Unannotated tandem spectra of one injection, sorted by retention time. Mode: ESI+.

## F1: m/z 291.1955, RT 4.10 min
291.1952=999 / 95.0859=219 / 123.0806=208 / 109.1015=204 / 137.0960=199 / 67.0548=182 / 81.0704=129 / 119.0857=111 / 93.0703=97 / 107.0856=82 / 121.1014=69 / 79.0548=63 / 91.0547=63 / 55.0549=58 / 273.1835=57 / 131.0855=55 / 145.1010=52 / 149.0960=52 / 133.1012=52 / 105.0700=51 / 135.1168=48 / 69.0704=44 / 97.1016=42 / 135.0802=41 / 147.0802=40 / 175.1119=40 / 147.1166=37 / 107.0495=37 / 159.1168=36 / 83.0860=35 / 117.0700=34 / 173.1174=34 / 161.0961=32 / 155.1064=31 / 109.0648=31 / 263.2005=30

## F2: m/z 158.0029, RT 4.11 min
106.9922=999 / 125.0026=957 / 97.0079=291 / 78.9975=201 / 128.9508=175 / 115.9643=175 / 55.9351=144 / 135.9453=90 / 74.9381=71 / 117.9597=69 / 102.0917=57 / 146.9613=52 / 90.9481=33 / 107.9506=30 / 133.9745=30 / 153.9557=27 / 76.9335=26 / 88.9688=26 / 114.9716=22 / 72.9377=20

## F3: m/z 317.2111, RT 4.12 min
135.0803=999 / 317.2102=782 / 107.0857=360 / 121.1012=342 / 201.1272=331 / 173.1323=319 / 95.0859=317 / 299.2004=315 / 109.1013=305 / 69.0705=288 / 145.1009=270 / 159.1169=260 / 257.1905=252 / 133.1012=242 / 215.1432=238 / 149.0958=234 / 119.0855=224 / 163.1112=224 / 81.0703=220 / 153.0913=218 / 111.0807=210 / 177.1273=209 / 187.1116=203 / 151.1120=191 / 189.1278=185 / 147.1169=183 / 93.0703=180 / 135.1167=169 / 83.0860=167 / 161.0958=167 / 187.1480=153 / 203.1431=153 / 157.1011=151 / 171.1168=146 / 123.1170=144 / 121.0651=140

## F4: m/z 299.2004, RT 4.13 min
299.2000=999 / 189.1273=492 / 135.0804=403 / 107.0857=227 / 145.1012=216 / 187.1116=215 / 173.1326=181 / 109.1013=181 / 119.0860=177 / 197.1319=174 / 69.0704=173 / 257.1894=168 / 271.2057=162 / 157.1011=161 / 159.1167=158 / 121.1013=153 / 215.1422=146 / 95.0859=143 / 201.1277=130 / 133.1009=129 / 199.1478=127 / 281.1884=126 / 105.0701=122 / 83.0495=122 / 171.1164=113 / 64.9489=112 / 239.1789=109 / 187.1480=107 / 253.1949=107 / 93.0702=105 / 161.0959=105 / 183.1170=105 / 229.1580=100 / 147.0803=91 / 81.0702=89 / 149.0963=86

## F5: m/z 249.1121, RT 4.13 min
173.0596=999 / 171.0804=321 / 189.0910=181 / 249.1119=172 / 161.0960=111 / 213.0910=109 / 231.1011=81 / 174.0627=62 / 185.0971=56 / 159.0803=51 / 131.0858=42 / 234.0876=35 / 187.0748=35 / 121.0648=34 / 231.0647=32 / 95.0859=32

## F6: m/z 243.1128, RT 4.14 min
211.0862=999 / 243.1125=384 / 168.0805=143 / 229.0970=101 / 212.0900=63 / 183.0919=28

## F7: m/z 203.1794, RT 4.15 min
203.1792=999 / 95.0858=605 / 147.1167=420 / 109.1014=418 / 84.9601=373 / 107.0858=370 / 133.1010=245 / 69.0340=222 / 121.1012=221 / 119.0855=205 / 105.0702=201 / 81.0704=180 / 161.1326=169 / 93.0702=132 / 175.1478=127 / 123.1170=108 / 136.1119=104 / 180.9840=98 / 162.9738=88 / 69.0703=82 / 134.0600=78 / 67.0547=66 / 91.0544=47 / 83.0858=29 / 161.0957=27 / 135.1163=26 / 157.1007=25 / 145.1010=25 / 159.1171=23 / 143.0861=22 / 102.9706=22 / 96.0890=21 / 185.1328=21 / 131.0859=20 / 79.0547=20 / 55.0548=18

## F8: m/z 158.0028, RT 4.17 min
106.9922=999 / 125.0025=966 / 97.0079=296 / 78.9975=197 / 128.9507=186 / 115.9642=164 / 55.9351=154 / 135.9452=95 / 117.9595=83 / 74.9380=69 / 146.9612=55 / 102.0917=50 / 90.9480=30 / 153.9558=29 / 107.9505=26 / 133.9747=26 / 76.9335=26 / 130.0081=24 / 88.9688=24 / 63.0028=24 / 72.9377=23 / 114.9717=23 / 158.0025=22 / 92.9484=21

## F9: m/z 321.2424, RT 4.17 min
81.0704=999 / 121.1011=893 / 119.0857=829 / 107.0857=789 / 145.1010=744 / 95.0859=732 / 147.1168=725 / 159.1166=719 / 185.1325=711 / 227.1790=701 / 131.0854=700 / 173.1322=694 / 93.0703=635 / 187.1478=627 / 109.1015=624 / 171.1165=623 / 133.1009=619 / 105.0701=560 / 99.0807=482 / 157.1008=460 / 201.1641=459 / 245.1894=451 / 161.1325=442 / 135.1169=391 / 215.1792=385 / 151.1117=364 / 175.1481=329 / 285.2210=310 / 83.0859=305 / 211.1474=305 / 321.2408=303 / 123.1168=294 / 79.0546=293 / 267.2100=284 / 163.1117=247 / 143.0853=225

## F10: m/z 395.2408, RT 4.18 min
98.0967=999 / 311.1167=489 / 380.0515=194 / 182.1539=148 / 335.2185=133 / 395.2400=105 / 365.0289=81 / 381.0585=66 / 96.0810=21

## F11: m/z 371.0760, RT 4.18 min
243.0650=999 / 259.0600=651 / 57.0706=485 / 353.0655=477 / 297.0391=459 / 287.0545=430 / 81.0704=424 / 325.0706=401 / 95.0859=380 / 67.0547=301 / 297.0752=240 / 69.0704=218 / 93.0703=213 / 64.0875=210 / 107.0858=195 / 82.0737=179 / 109.1014=176 / 121.1013=173 / 193.0489=161 / 135.1169=156 / 231.0657=153 / 96.0892=152 / 79.0547=150 / 83.0860=149 / 71.0861=134 / 271.0958=133 / 269.0800=126 / 334.2812=124 / 299.0915=119 / 94.0737=119 / 333.0595=115 / 315.0493=109 / 122.1047=106 / 209.0441=103 / 191.0340=103 / 271.0593=98

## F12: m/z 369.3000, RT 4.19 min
81.0704=999 / 57.0706=956 / 95.0859=891 / 67.0548=608 / 93.0703=514 / 121.1013=512 / 135.1168=455 / 69.0705=449 / 109.1014=421 / 71.0861=384 / 107.0858=370 / 333.2784=333 / 83.0860=294 / 97.1015=232 / 79.0548=214 / 97.0652=213 / 169.1585=206 / 183.1741=183 / 123.1171=181 / 133.1012=178 / 127.1119=159 / 149.1324=157 / 119.0858=156 / 55.0549=147 / 105.0700=146 / 141.1272=145 / 139.1115=132 / 83.0497=125 / 153.1275=116 / 57.0341=114 / 147.1173=108 / 193.1587=106 / 131.0857=106 / 85.0652=105 / 71.0497=100 / 111.1170=91

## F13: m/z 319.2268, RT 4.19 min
151.1117=999 / 163.1116=511 / 145.1011=411 / 137.0961=397 / 121.1013=393 / 119.0857=331 / 107.0858=256 / 319.2261=224 / 105.0701=206 / 131.0856=182 / 159.1166=163 / 95.0859=155 / 93.0702=150 / 135.1169=138 / 109.1016=137 / 185.1323=131 / 81.0703=116 / 173.1322=114 / 161.1324=112 / 201.1630=111 / 135.0805=111 / 133.1014=109 / 271.2063=107 / 171.1167=101 / 157.1012=100 / 199.1483=100 / 241.1948=96 / 123.1169=93 / 283.2050=91 / 143.0852=90 / 181.1221=84 / 149.0957=84 / 83.0860=80 / 147.1169=79 / 301.2156=77 / 69.0705=77

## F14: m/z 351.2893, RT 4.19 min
81.0704=999 / 57.0706=836 / 95.0859=779 / 67.0549=634 / 93.0703=594 / 121.1013=542 / 69.0705=436 / 107.0858=380 / 71.0861=364 / 109.1014=355 / 135.1168=328 / 79.0548=317 / 333.2783=265 / 55.0549=227 / 83.0860=224 / 97.1015=216 / 97.0651=206 / 105.0702=197 / 133.1012=194 / 139.1117=187 / 119.0858=178 / 147.1169=137 / 123.1169=130 / 91.0546=125 / 131.0856=114 / 149.1323=114 / 127.1119=108 / 83.0496=108 / 111.1171=85 / 111.0808=85 / 193.1584=83 / 159.1167=76 / 161.1327=74 / 163.1485=73 / 137.0960=69 / 173.1322=66

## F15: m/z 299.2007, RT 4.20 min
299.2006=999 / 135.0806=671 / 189.1275=343 / 256.1459=248 / 253.1948=227 / 257.1530=227 / 271.1693=222 / 131.0857=208 / 69.0705=191 / 159.1170=187 / 109.1016=185 / 145.1012=180 / 187.1117=178 / 107.0860=174 / 83.0861=171 / 175.0756=167 / 95.0860=163 / 201.1278=162 / 119.0857=153 / 135.1170=152 / 143.0855=152 / 157.1012=151 / 187.0754=150 / 171.1168=149 / 121.1016=145 / 197.1326=140 / 281.1895=136 / 243.1379=136 / 133.1013=130 / 257.1896=119 / 183.1170=112 / 229.1225=112 / 215.1066=108 / 215.1427=108 / 201.0910=99 / 185.1326=98

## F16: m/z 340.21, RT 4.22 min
149.0234=999 / 263.1278=418 / 235.1331=120 / 150.0264=79 / 105.0339=60 / 165.9715=53 / 177.0553=48 / 217.1232=46 / 163.0759=31 / 264.1301=27 / 137.0601=27 / 93.0702=26

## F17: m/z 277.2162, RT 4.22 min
137.0598=999 / 93.0703=895 / 81.0704=641 / 107.0858=514 / 121.1014=500 / 67.0549=500 / 79.0548=485 / 95.0860=466 / 277.2162=423 / 135.1169=404 / 133.1012=328 / 105.0703=294 / 69.0705=286 / 109.1015=279 / 111.0807=277 / 119.0857=276 / 149.1323=262 / 83.0860=257 / 55.0549=239 / 147.1169=238 / 91.0547=211 / 165.1270=186 / 161.1324=166 / 95.0496=161 / 109.0652=143 / 71.0861=142 / 55.0186=137 / 163.1119=134 / 145.1016=128 / 151.1117=128 / 111.0446=124 / 163.1478=120 / 57.0706=107 / 175.1485=104 / 123.0807=101 / 97.1015=100

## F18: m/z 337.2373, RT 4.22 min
165.1276=999 / 111.0808=965 / 277.2161=915 / 147.1169=854 / 81.0704=835 / 149.0235=828 / 67.0548=744 / 83.0861=714 / 107.0860=713 / 95.0860=705 / 93.0704=697 / 133.1016=637 / 121.1012=597 / 69.0705=461 / 161.1326=459 / 109.1015=446 / 99.0807=382 / 119.0857=377 / 135.1169=368 / 151.1120=366 / 105.0703=364 / 71.0860=358 / 79.0548=327 / 149.0953=299 / 149.1327=210 / 123.1171=206 / 95.0496=205 / 91.0545=198 / 139.1120=197 / 55.0550=196 / 55.0185=190 / 131.0859=176 / 57.0704=172 / 295.2271=170 / 159.1167=158 / 249.2220=155

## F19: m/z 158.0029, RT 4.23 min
106.9923=999 / 125.0027=964 / 97.0080=313 / 78.9976=207 / 115.9643=198 / 128.9509=183 / 55.9351=150 / 135.9454=94 / 117.9598=78 / 74.9381=72 / 102.0917=52 / 146.9614=45 / 133.9748=31 / 90.9483=30 / 76.9335=29 / 130.0084=26 / 88.9688=26 / 153.9558=25 / 107.9510=23 / 158.0029=22 / 72.9377=22 / 114.9720=22 / 63.0028=21

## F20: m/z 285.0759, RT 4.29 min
267.0651=999 / 240.2321=527 / 285.0753=139 / 268.0682=87 / 239.0705=43 / 211.0753=28 / 255.0658=24 / 241.2353=20 / 253.0853=20

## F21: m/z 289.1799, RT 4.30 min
289.1795=999 / 159.0804=245 / 57.0342=215 / 271.1693=135 / 119.0856=117 / 135.0806=112 / 233.1536=86 / 67.0549=74 / 147.0804=73 / 63.9645=71 / 55.0550=70 / 81.0703=69 / 79.0547=67 / 107.0857=66 / 109.1015=62 / 97.1016=60 / 91.0545=57 / 105.0702=57 / 107.0495=57 / 121.0648=57 / 161.0964=53 / 145.1010=50 / 215.1430=49 / 83.0861=47 / 173.0957=44 / 117.0700=44 / 109.0651=43 / 93.0704=41 / 95.0860=40 / 131.0856=39 / 243.1740=39 / 145.0646=39 / 177.0910=38 / 81.0340=37 / 69.0707=33 / 121.1018=31

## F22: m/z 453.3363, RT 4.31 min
201.1638=999 / 95.0860=942 / 107.0859=920 / 119.0857=908 / 189.1640=799 / 121.1014=723 / 187.1482=700 / 145.1012=670 / 159.1169=668 / 133.1013=627 / 215.1793=609 / 109.1016=593 / 175.1480=506 / 135.1170=471 / 81.0704=467 / 105.0703=451 / 161.1323=413 / 147.1171=407 / 173.1329=404 / 213.1634=391 / 93.0704=330 / 123.1170=315 / 219.1741=270 / 83.0497=269 / 131.0857=266 / 199.1484=261 / 177.1642=235 / 149.1323=218 / 163.1476=218 / 205.1588=209 / 191.1792=200 / 203.1796=194 / 191.1429=193 / 83.0860=173 / 171.1168=167 / 69.0704=161

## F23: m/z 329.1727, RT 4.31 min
283.1693=999 / 329.1741=160 / 284.1722=88 / 283.1377=41 / 83.0859=29 / 171.1171=28 / 95.0858=27 / 107.0862=24 / 121.1013=23 / 283.0285=22 / 83.0494=22 / 143.0710=22 / 195.1169=20

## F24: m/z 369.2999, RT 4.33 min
81.0704=999 / 95.0859=967 / 67.0548=625 / 71.0861=621 / 121.1013=617 / 107.0859=523 / 97.1016=496 / 93.0704=495 / 109.1013=469 / 57.0705=467 / 69.0704=434 / 83.0860=360 / 197.1899=323 / 119.0858=311 / 79.0547=293 / 183.1737=289 / 55.0549=280 / 123.1170=277 / 125.0963=276 / 333.2784=255 / 135.1171=254 / 105.0704=250 / 135.0443=224 / 149.1326=195 / 85.1016=188 / 71.0497=176 / 139.1117=174 / 201.0550=173 / 133.1011=170 / 85.0652=164 / 91.0547=164 / 161.1323=155 / 147.1166=152 / 83.0495=151 / 97.0654=149 / 177.1272=92

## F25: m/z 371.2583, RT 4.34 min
353.2473=999 / 307.2417=619 / 335.2365=498 / 371.2581=461 / 133.1013=323 / 81.0704=281 / 317.2256=280 / 325.2520=273 / 95.0859=246 / 97.1017=210 / 109.1015=193 / 135.1167=192 / 121.1012=184 / 145.1009=184 / 93.0704=178 / 123.1169=172 / 69.0705=171 / 107.0858=163 / 237.1637=163 / 265.1585=146 / 209.1330=144 / 185.1322=135 / 283.1688=132 / 241.1949=130 / 57.0705=129 / 265.1944=126 / 223.1476=126 / 157.1013=124 / 105.0701=120 / 173.1324=119 / 251.1803=118 / 131.0855=116 / 159.1164=113 / 311.2011=112 / 187.1481=112 / 247.1488=110

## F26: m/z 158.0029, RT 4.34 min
125.0026=999 / 106.9922=971 / 97.0079=308 / 78.9975=184 / 115.9642=181 / 128.9508=150 / 55.9351=133 / 117.9597=79 / 135.9453=78 / 74.9381=77 / 146.9613=42 / 102.0916=41 / 133.9745=31 / 90.9481=28 / 107.9506=25 / 72.9377=25 / 153.9561=24 / 158.0025=24 / 76.9335=24 / 92.9483=23 / 114.9715=23 / 88.9689=22

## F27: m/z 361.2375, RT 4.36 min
143.0853=999 / 157.1011=987 / 185.1321=804 / 145.1012=755 / 199.1478=711 / 171.1166=622 / 183.1171=602 / 131.0857=562 / 107.0857=526 / 105.0703=524 / 119.0858=515 / 133.1010=487 / 93.0703=486 / 95.0859=460 / 225.1640=458 / 159.1165=449 / 81.0704=443 / 147.1171=382 / 169.1009=357 / 69.0705=356 / 109.1012=328 / 121.1013=307 / 173.1318=290 / 197.1331=270 / 149.0963=264 / 135.0805=240 / 361.2337=220 / 161.1324=219 / 209.1324=195 / 189.1273=191 / 97.0653=190 / 55.0549=188 / 213.1641=187 / 123.1169=183 / 187.1485=178 / 129.0701=177

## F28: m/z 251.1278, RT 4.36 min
205.1222=999 / 233.1169=729 / 191.0700=280 / 151.0753=89 / 191.1067=78 / 192.0773=70 / 206.1261=65 / 251.1280=59 / 190.0978=58 / 234.1206=55 / 163.0754=45 / 177.0912=39 / 174.1038=38 / 95.0859=37 / 81.0703=36 / 176.0835=34 / 204.9285=28

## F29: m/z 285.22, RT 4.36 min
285.2206=999 / 267.2104=949 / 227.1791=397 / 211.1477=299 / 252.1876=215 / 95.0860=188 / 173.1326=187 / 131.0857=186 / 225.1638=185 / 213.1638=177 / 240.2318=166 / 171.1165=164 / 145.1012=164 / 229.1580=162 / 109.1014=156 / 107.0857=155 / 159.1171=146 / 185.1323=144 / 197.1321=142 / 239.1787=135 / 133.1010=122 / 147.1166=118 / 253.0859=118 / 81.0704=117 / 69.0705=115 / 183.1165=113 / 119.0859=112 / 157.1013=112 / 201.1639=112 / 121.1013=108 / 187.1487=107 / 143.0857=103 / 189.1278=99 / 169.1006=93 / 93.0700=92 / 268.2135=91

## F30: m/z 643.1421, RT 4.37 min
643.1420=999 / 625.1323=635 / 583.1194=370 / 459.0671=366 / 432.0804=312 / 584.1216=98 / 433.0849=64 / 275.0793=60 / 511.4913=58 / 567.1238=56 / 191.0313=51 / 370.1778=50 / 331.1285=45 / 348.0723=44

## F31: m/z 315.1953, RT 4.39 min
163.0752=999 / 315.1955=165 / 135.0804=158 / 137.0961=135 / 177.0902=125 / 121.1010=82 / 269.1899=80 / 95.0858=72 / 107.0859=57 / 213.1273=53 / 297.1850=53 / 164.0784=46 / 81.0703=46 / 105.0700=46 / 93.0703=45 / 203.1064=43 / 153.0182=29 / 171.1165=28 / 185.1327=26 / 189.0911=25 / 69.0703=25 / 231.1382=24 / 139.1117=22 / 217.1210=22 / 60.0451=21

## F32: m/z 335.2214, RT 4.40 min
81.0703=999 / 121.1013=417 / 95.0859=396 / 107.0857=337 / 93.0703=278 / 109.1014=273 / 149.1323=237 / 63.9137=206 / 135.1167=200 / 187.1479=166 / 133.1013=162 / 119.0856=142 / 147.1166=142 / 123.1167=117 / 67.0547=116 / 69.0704=115 / 229.1944=102 / 159.1170=101 / 79.0548=93 / 105.0701=82 / 247.1696=74 / 121.0648=71 / 289.2152=70 / 173.1324=61 / 145.1009=59 / 275.1994=58 / 201.1634=57 / 139.0753=55 / 161.1327=55 / 137.1323=55 / 195.1381=51 / 177.1278=46 / 63.9102=37 / 271.2046=33 / 111.0805=32 / 83.0859=32

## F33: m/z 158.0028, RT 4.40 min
106.9922=999 / 125.0025=993 / 97.0079=311 / 78.9975=202 / 115.9642=182 / 128.9507=164 / 55.9351=131 / 117.9596=83 / 135.9453=81 / 74.9380=73 / 102.0917=43 / 146.9612=40 / 90.9480=31 / 107.9506=27 / 133.9744=27 / 153.9559=27 / 76.9334=26 / 72.9376=24 / 158.0025=23 / 92.9484=21 / 88.9688=20

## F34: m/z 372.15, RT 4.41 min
151.0753=999 / 131.0492=201 / 135.0440=189 / 152.0786=150 / 161.0596=126 / 132.0525=30 / 304.1085=28 / 305.1153=24 / 149.0234=23 / 162.0638=21 / 199.0752=21 / 165.0908=20

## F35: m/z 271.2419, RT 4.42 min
271.2418=999 / 95.0859=514 / 201.1637=500 / 109.1015=463 / 161.1324=416 / 175.1481=407 / 215.1792=390 / 119.0858=333 / 147.1167=316 / 121.1013=311 / 159.1168=292 / 173.1323=275 / 81.0704=245 / 133.1013=236 / 187.1483=229 / 107.0859=217 / 145.1012=208 / 149.1325=208 / 163.1481=200 / 69.0705=189 / 123.1169=186 / 135.1169=173 / 229.1947=169 / 105.0703=139 / 67.0549=133 / 83.0860=124 / 189.1637=117 / 93.0703=107 / 177.1635=88 / 203.1788=85 / 55.0549=84 / 97.1015=78 / 57.0706=76 / 137.1326=68 / 131.0855=64 / 254.2473=55

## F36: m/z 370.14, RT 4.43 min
151.0753=999 / 131.0492=189 / 135.0441=170 / 161.0596=118 / 304.1093=30 / 189.0909=25 / 335.1273=21 / 305.1166=21 / 277.1220=20

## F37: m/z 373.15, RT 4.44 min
151.0754=999 / 152.0787=735 / 131.0492=209 / 135.0441=181 / 132.0526=148 / 136.0473=125 / 161.0596=110 / 162.0629=104 / 153.0809=91 / 305.1124=50 / 306.1190=38 / 336.1305=30 / 304.1051=25 / 278.1253=24 / 149.0234=23 / 193.0834=21

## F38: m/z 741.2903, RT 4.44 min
151.0753=999 / 161.0596=159 / 135.0441=153 / 152.0786=128 / 131.0491=124 / 335.1273=82 / 305.1163=42 / 199.0753=34 / 353.1382=34 / 304.1083=33 / 303.1017=28 / 336.1301=26 / 162.0632=26 / 193.0860=24 / 277.1224=22

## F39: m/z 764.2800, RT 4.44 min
393.1307=999 / 394.1340=345 / 64.0550=203 / 151.0751=152 / 135.0440=30

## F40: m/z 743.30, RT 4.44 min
151.0753=999 / 152.0787=316 / 161.0596=151 / 135.0441=139 / 131.0492=123 / 162.0629=60 / 335.1278=52 / 336.1306=49 / 305.1136=36 / 132.0524=36 / 136.0471=35 / 304.1068=32 / 153.0809=27 / 199.0756=27 / 306.1193=22 / 354.1426=22

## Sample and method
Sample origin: Euphorbiaceae
Acquired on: Q-Exactive Plus
Preparation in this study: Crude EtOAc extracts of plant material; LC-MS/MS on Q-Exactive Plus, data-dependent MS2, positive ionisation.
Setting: New Caledonia
Method: Q-Exactive Plus, ddMS2, positive mode
Extract: ethyl acetate
Material: plant crude extract
Dataset: New Caledonian Euphorbiaceae part2
Accession: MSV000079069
